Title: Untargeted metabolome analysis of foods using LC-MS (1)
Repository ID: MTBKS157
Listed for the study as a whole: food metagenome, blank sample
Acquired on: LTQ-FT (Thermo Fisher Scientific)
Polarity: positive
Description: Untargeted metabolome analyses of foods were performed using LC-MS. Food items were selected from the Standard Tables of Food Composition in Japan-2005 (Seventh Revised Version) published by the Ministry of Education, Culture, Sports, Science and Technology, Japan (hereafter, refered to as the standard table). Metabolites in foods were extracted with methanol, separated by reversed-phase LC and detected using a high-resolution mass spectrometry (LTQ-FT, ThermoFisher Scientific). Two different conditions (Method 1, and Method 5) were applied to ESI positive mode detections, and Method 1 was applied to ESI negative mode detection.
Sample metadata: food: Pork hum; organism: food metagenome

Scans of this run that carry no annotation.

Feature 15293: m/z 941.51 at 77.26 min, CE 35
{369.34,222 423.51,106 439.44,165 449.34,296 586.17,196 661.66,139 668.51,927 740.51,160 780.33,308 883.47,806 898.60,730 906.33,99 918.83,999 924.10,398}

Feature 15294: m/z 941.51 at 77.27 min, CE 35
{763.64,178 799.06,178 857.02,820 873.65,999 877.35,564 920.34,332}

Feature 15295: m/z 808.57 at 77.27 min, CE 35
{650.56,454 690.46,504 754.67,91 772.49,546 790.46,999}

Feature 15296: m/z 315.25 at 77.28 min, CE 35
{185.04,27 279.22,435 297.18,999}

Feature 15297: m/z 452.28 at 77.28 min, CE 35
{311.30,470 391.22,80 434.26,999}

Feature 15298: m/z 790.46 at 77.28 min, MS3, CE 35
{754.70,300 772.64,999}

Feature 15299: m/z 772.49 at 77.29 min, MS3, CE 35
{373.66,414 440.18,999 754.76,412}

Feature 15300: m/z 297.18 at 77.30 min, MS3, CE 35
{158.97,20 197.22,35 243.31,32 261.27,94 279.18,999}

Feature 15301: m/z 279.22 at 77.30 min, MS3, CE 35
{81.11,89 82.83,32 90.83,20 94.63,84 96.72,65 99.02,21 108.99,101 110.91,31 120.94,71 122.94,99 130.99,44 132.95,91 135.02,127 137.03,257 147.13,106 151.14,136 153.16,64 161.10,119 163.14,113 165.15,140 166.99,54 173.12,61 177.35,34 178.96,43 181.21,43 187.05,70 191.03,234 195.14,115 197.19,39 205.25,50 209.28,299 215.06,31 223.24,219 233.33,33 243.28,480 261.28,999}

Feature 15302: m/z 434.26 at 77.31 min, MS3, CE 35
{155.06,147 210.14,77 219.14,102 237.17,375 264.28,69 377.39,131 391.27,999}

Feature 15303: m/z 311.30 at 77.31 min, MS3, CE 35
{95.04,211 107.27,132 120.86,228 123.11,101 134.89,127 139.06,522 149.01,244 151.17,35 157.28,108 163.11,368 167.18,120 177.13,159 201.07,137 213.12,103 219.23,999 237.25,941}

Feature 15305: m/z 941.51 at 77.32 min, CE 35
{570.29,238 588.41,216 595.27,122 643.23,60 654.66,65 667.20,278 670.26,132 701.30,65 742.53,510 760.66,76 786.70,132 809.97,525 811.18,170 814.87,526 851.39,130 857.18,144 863.46,240 869.86,321 870.72,999 883.58,176 907.72,115 925.27,881}

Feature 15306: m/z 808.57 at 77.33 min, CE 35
{650.42,466 690.55,599 754.03,38 754.69,122 764.77,20 772.55,461 790.51,999}

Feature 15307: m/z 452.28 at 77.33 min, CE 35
{311.37,430 391.20,68 434.28,999}

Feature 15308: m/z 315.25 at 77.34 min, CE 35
{184.98,48 279.22,418 297.20,999}

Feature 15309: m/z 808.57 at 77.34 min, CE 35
{280.84,26 393.07,44 650.49,712 651.58,407 690.43,879 691.55,424 754.58,74 755.53,62 772.62,892 773.50,266 790.51,999 791.57,751}

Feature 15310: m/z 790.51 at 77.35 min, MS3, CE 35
{370.46,104 429.71,80 497.36,58 611.14,56 650.42,65 690.42,140 754.63,146 772.55,999}

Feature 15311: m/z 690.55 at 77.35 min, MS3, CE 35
{324.45,718 355.04,999 533.01,159 546.06,696}

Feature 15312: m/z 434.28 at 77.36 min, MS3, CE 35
{162.12,27 200.99,37 237.21,206 280.09,222 373.36,137 391.26,999 416.56,81}

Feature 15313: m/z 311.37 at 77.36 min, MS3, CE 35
{92.88,44 94.99,343 104.60,30 107.12,111 110.95,50 121.05,337 126.77,27 135.10,299 137.05,300 139.00,50 149.12,512 151.15,175 162.87,164 205.20,75 219.21,695 226.95,50 235.07,40 237.24,999}

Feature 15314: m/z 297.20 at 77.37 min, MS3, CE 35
{177.20,53 211.11,41 261.27,147 279.25,999}

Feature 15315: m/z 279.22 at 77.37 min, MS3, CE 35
{94.89,82 104.88,103 109.05,115 121.11,159 136.76,186 173.30,370 177.21,182 181.11,355 184.98,166 187.06,236 195.04,139 209.25,141 219.43,96 223.22,39 233.50,63 243.13,458 261.20,999}

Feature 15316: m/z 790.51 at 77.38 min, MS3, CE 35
{713.48,999 772.33,874 783.08,623}

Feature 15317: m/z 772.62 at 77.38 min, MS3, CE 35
{414.73,259 562.30,256 589.73,366 754.29,999 754.95,980}

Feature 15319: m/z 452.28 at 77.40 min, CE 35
{311.27,516 391.21,51 434.21,999}

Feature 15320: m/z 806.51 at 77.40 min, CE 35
{650.52,461 690.43,577 754.16,79 772.56,658 790.50,999}

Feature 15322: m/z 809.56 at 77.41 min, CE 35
{245.28,23 631.05,63 639.25,41 650.08,235 650.76,601 651.66,211 690.50,999 691.64,366 734.48,20 750.48,48 754.49,222 755.69,96 772.61,489 773.59,483 790.46,925 791.64,938}

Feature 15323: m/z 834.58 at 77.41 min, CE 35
{398.96,190 500.45,203 534.43,145 659.73,177 676.14,84 677.59,465 716.50,555 717.58,724 737.21,57 777.62,125 780.89,321 781.93,107 798.56,999 799.69,245 816.61,856 817.50,771}

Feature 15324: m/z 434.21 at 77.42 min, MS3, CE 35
{237.13,689 280.58,29 293.13,99 297.65,132 311.55,175 378.25,111 391.19,999}

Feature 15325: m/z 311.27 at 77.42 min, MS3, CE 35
{92.96,398 113.08,82 120.96,161 123.01,175 135.08,188 143.32,130 149.05,461 159.34,210 162.99,772 195.22,257 219.10,999 223.00,355 237.36,493 299.31,205}

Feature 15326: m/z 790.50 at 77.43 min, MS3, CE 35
{368.46,55 380.63,244 645.73,151 650.39,82 689.79,203 754.57,999 772.55,605}

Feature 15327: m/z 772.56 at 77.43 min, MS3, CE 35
{497.05,999 516.36,347 646.46,353}

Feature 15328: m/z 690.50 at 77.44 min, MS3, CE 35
{432.62,523 665.70,999}

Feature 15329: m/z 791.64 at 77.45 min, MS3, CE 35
{316.96,58 479.58,156 530.70,79 691.52,252 755.00,90 756.01,76 773.64,999}

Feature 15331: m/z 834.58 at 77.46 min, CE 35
{635.08,22 676.48,405 686.25,21 693.76,22 716.45,438 773.97,25 780.64,115 798.64,452 815.85,51 816.52,999 817.20,22}

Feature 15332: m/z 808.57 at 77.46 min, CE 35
{276.28,21 626.65,123 650.48,485 651.52,370 690.56,730 691.52,361 725.88,23 750.47,41 754.29,122 755.46,222 772.51,420 773.53,562 790.52,809 791.53,999 792.18,25}

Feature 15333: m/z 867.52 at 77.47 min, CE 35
{415.16,110 813.40,180 834.61,827 836.58,200 849.84,999}

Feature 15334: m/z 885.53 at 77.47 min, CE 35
{299.40,135 394.54,578 395.65,126 455.97,220 483.51,72 602.77,884 613.04,183 646.16,215 649.12,649 664.74,488 665.61,471 722.80,201 738.22,158 745.62,552 752.68,332 757.23,551 763.23,252 812.99,555 817.59,222 819.70,877 825.53,806 839.67,999 847.66,337 867.37,976}

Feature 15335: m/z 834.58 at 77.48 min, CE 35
{596.54,51 658.10,32 670.32,23 676.51,349 677.55,253 716.52,547 717.39,284 735.49,29 776.42,74 780.97,91 781.73,73 798.56,534 799.56,434 816.54,999 817.50,635}

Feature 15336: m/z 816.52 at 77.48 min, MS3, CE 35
{534.44,97 650.76,62 716.44,124 780.68,72 798.63,999}
